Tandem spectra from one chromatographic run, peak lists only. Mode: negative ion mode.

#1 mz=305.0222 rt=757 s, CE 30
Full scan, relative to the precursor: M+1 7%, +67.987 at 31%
msms:
  141.0154: 100
  141.0510: 2

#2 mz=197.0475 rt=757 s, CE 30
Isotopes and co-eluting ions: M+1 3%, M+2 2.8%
msms:
  74.7678: 8
  85.5129: 8
  115.0386: 41
  115.0750: 100
  139.0058: 34

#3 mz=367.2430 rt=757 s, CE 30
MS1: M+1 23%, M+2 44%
msms:
  92.1198: 89
  202.9840: 99
  258.2660: 100
  264.7646: 85

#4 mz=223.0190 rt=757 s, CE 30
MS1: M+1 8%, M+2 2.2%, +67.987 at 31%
msms:
  99.0051: 3
  141.0154: 100

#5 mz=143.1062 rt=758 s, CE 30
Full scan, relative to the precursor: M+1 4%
msms:
  79.0398: 6
  84.8922: 6
  143.1063: 100

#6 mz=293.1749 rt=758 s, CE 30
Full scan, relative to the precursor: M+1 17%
msms:
  71.0123: 3
  92.9264: 8
  136.0878: 11
  192.1141: 15
  193.1586: 54
  220.1460: 34
  221.1536: 90
  236.1045: 100
  249.1841: 22
  293.1754: 31

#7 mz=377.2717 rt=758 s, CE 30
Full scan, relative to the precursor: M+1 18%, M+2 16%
msms:
  103.6202: 40
  160.5443: 45
  200.5577: 100

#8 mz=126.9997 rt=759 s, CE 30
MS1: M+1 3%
msms:
  74.6293: 90
  88.9040: 96
  107.6031: 100

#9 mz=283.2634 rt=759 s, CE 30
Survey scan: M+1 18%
msms:
  118.9680: 4
  283.2633: 100

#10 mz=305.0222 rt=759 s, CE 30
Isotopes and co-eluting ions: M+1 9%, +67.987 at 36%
msms:
  141.0154: 100
  197.1096: 2

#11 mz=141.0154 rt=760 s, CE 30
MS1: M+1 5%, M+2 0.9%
msms:
  74.6267: 97
  101.4401: 86
  111.7226: 100

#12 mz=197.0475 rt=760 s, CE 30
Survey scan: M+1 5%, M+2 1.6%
msms:
  115.0382: 47
  115.0752: 100
  139.0059: 49
  154.9452: 36

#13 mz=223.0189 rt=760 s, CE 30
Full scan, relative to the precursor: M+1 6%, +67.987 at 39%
msms:
  141.0154: 100

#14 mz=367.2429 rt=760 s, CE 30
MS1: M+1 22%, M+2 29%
msms:
  71.6006: 61
  77.0331: 53
  201.3778: 96
  202.9864: 100
  217.0033: 68

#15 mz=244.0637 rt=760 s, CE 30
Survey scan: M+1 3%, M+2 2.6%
msms:
  100.9323: 2
  115.9194: 8
  158.9746: 3
  166.0319: 10
  184.0423: 100
  203.2138: 2

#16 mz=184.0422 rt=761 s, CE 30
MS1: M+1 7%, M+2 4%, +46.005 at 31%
msms:
  76.9685: 6
  78.9842: 1
  87.0069: 1
  94.9791: 4
  148.0213: 1
  164.0151: 1
  166.0316: 10
  182.0267: 2
  184.0421: 100

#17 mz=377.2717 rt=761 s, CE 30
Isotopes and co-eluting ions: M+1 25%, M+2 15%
msms:
  72.7341: 87
  113.5986: 100
  138.8465: 72
  146.1322: 74
  279.4827: 85

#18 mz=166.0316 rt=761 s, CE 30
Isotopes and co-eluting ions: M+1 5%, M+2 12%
msms:
  76.9685: 20
  94.9791: 19
  115.1201: 13
  116.0334: 13
  148.0215: 54
  151.0617: 16
  164.0163: 62
  166.0314: 100

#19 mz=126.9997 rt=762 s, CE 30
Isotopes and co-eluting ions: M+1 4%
msms:
  86.8721: 88
  106.7061: 92
  113.8901: 100

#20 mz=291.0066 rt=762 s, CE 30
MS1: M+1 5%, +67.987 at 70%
msms:
  126.9997: 100
  141.0154: 50

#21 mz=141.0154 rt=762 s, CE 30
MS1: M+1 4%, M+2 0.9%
msms:
  88.5507: 100

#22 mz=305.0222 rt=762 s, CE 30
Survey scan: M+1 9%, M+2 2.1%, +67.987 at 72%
msms:
  141.0154: 100

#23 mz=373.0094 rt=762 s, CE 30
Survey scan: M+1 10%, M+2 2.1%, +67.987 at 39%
msms:
  126.9997: 100
  141.0154: 73
  209.0032: 6
  223.0192: 2

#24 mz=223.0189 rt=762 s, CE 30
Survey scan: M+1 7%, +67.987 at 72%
msms:
  141.0154: 100

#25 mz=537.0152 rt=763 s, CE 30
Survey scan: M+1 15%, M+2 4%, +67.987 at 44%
msms:
  126.9997: 76
  141.0154: 100
  209.0035: 11
  223.0197: 10
  291.0068: 13
  305.0227: 6

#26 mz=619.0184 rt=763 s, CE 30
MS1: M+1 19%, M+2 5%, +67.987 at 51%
msms:
  126.9997: 63
  141.0154: 100
  209.0031: 11
  223.0191: 12
  291.0067: 17
  305.0218: 12
  373.0092: 5
  387.0248: 2

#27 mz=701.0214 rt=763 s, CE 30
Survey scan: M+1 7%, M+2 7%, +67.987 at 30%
msms:
  126.9997: 53
  141.0154: 100
  198.0192: 8
  209.0029: 10
  223.0187: 17
  291.0065: 23
  305.0229: 20
  373.0107: 6

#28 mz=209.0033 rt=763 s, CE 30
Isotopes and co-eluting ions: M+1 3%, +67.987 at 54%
msms:
  76.9686: 4
  84.9891: 4
  126.9997: 100
  141.0155: 22
  166.9829: 4
  191.0553: 4

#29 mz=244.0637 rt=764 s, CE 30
msms:
  115.9192: 8
  138.9509: 2
  166.0315: 8
  184.0422: 100
  199.1650: 3
  199.1833: 4
  225.9989: 3

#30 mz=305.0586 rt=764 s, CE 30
msms:
  141.0154: 100
  141.0519: 3

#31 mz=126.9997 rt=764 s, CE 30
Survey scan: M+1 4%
msms:
  70.3897: 96
  76.8570: 91
  91.6651: 100

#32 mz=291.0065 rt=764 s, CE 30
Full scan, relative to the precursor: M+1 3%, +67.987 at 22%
msms:
  126.9998: 100
  127.0356: 3
  141.0155: 45
  141.0509: 2

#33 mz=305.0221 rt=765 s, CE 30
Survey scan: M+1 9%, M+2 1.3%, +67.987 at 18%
msms:
  99.0047: 2
  141.0154: 100
  141.0515: 3

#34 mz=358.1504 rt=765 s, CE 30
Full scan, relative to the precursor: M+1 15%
msms:
  166.0318: 13
  184.0423: 100
  203.2194: 4
  298.1295: 56

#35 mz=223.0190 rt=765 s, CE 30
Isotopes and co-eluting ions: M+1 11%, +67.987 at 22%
msms:
  99.0050: 4
  141.0154: 100
  141.0517: 3
  198.0692: 3

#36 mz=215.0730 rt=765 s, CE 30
msms:
  92.0487: 1
  93.0521: 1
  143.9984: 1
  147.0996: 6
  149.1151: 12
  154.9457: 13
  159.0098: 1
  172.9561: 1
  196.9937: 1
  215.0727: 100

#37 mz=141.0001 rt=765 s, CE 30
msms:
  100.1932: 82
  122.3533: 92
  123.0540: 100

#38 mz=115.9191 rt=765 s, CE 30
msms:
  96.6004: 2
  99.9243: 22
  107.1595: 2
  115.9192: 100

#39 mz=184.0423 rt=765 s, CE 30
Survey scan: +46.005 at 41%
msms:
  76.9686: 5
  94.9791: 4
  166.0310: 10
  182.0257: 2
  184.0422: 100

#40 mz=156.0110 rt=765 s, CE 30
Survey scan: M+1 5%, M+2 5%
msms:
  78.9718: 2
  79.9796: 1
  92.0490: 49
  113.9242: 1
  156.0110: 100

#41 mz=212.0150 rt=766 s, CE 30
msms:
  92.0490: 32
  136.0423: 26
  141.0000: 30
  146.0960: 45
  148.1117: 100
  156.0111: 25
  212.0142: 7

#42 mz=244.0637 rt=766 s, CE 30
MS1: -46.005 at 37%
msms:
  100.9319: 26
  115.9191: 97
  125.0783: 7
  148.1087: 8
  158.9737: 31
  184.0425: 100
  220.9391: 8

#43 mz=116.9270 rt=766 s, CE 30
msms:
  85.9401: 2
  99.9242: 33
  116.9256: 100

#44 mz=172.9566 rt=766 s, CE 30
msms:
  154.9459: 100
  172.9565: 20

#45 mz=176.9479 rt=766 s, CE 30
msms:
  156.9416: 100
  158.9375: 8
  176.9480: 19

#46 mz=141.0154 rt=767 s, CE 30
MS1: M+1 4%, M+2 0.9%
msms:
  71.3216: 87
  72.3708: 84
  77.8550: 83
  94.8359: 79
  136.3393: 100

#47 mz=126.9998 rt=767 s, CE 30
msms:
  103.2723: 100

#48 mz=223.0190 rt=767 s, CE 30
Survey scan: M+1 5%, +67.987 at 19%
msms:
  141.0154: 100
  141.0520: 3
  199.1535: 2
  199.1728: 4

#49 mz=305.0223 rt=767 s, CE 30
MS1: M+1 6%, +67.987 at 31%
msms:
  141.0154: 100
  141.0520: 5
  201.3685: 2

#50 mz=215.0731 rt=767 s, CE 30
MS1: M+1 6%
msms:
  93.0524: 1
  138.0369: 1
  142.9957: 1
  143.9986: 1
  147.0992: 4
  149.1153: 12
  154.9460: 14
  172.9559: 1
  196.9930: 1
  215.0728: 100

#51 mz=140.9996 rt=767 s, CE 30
msms:
  104.1419: 100
  120.7968: 98
  125.1099: 96

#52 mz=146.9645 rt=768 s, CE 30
msms:
  70.6956: 94
  83.0227: 93
  84.0810: 100

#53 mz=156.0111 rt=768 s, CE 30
msms:
  78.9717: 2
  79.9797: 2
  92.0491: 45
  93.0329: 1
  97.0454: 1
  156.0111: 100

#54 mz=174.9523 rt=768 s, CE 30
msms:
  154.9459: 100
  156.9416: 37
  172.9565: 14
  174.9524: 17

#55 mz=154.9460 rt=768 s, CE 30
msms:
  72.9916: 29
  125.9162: 2
  134.9742: 14
  154.9459: 100

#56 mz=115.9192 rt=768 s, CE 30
msms:
  86.2102: 4
  99.4874: 4
  99.9244: 32
  100.5142: 4
  115.9192: 100

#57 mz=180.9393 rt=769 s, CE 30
msms:
  98.9705: 10
  99.0046: 6
  160.9331: 100
  180.9393: 43

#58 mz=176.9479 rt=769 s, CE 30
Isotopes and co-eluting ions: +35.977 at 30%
msms:
  156.9415: 100
  158.9373: 7
  176.9478: 18

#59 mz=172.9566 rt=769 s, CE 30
msms:
  76.9683: 2
  154.9458: 100
  172.9565: 20

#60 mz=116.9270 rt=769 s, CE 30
msms:
  99.9242: 28
  116.9264: 100

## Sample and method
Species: Homo sapiens
MS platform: Thermo Q Exactive Plus Orbitrap
Time: time point 1
Material: jejunum lumen supernatant
Method: CSH, negative mode
Sample: factor: Time point 1
Project: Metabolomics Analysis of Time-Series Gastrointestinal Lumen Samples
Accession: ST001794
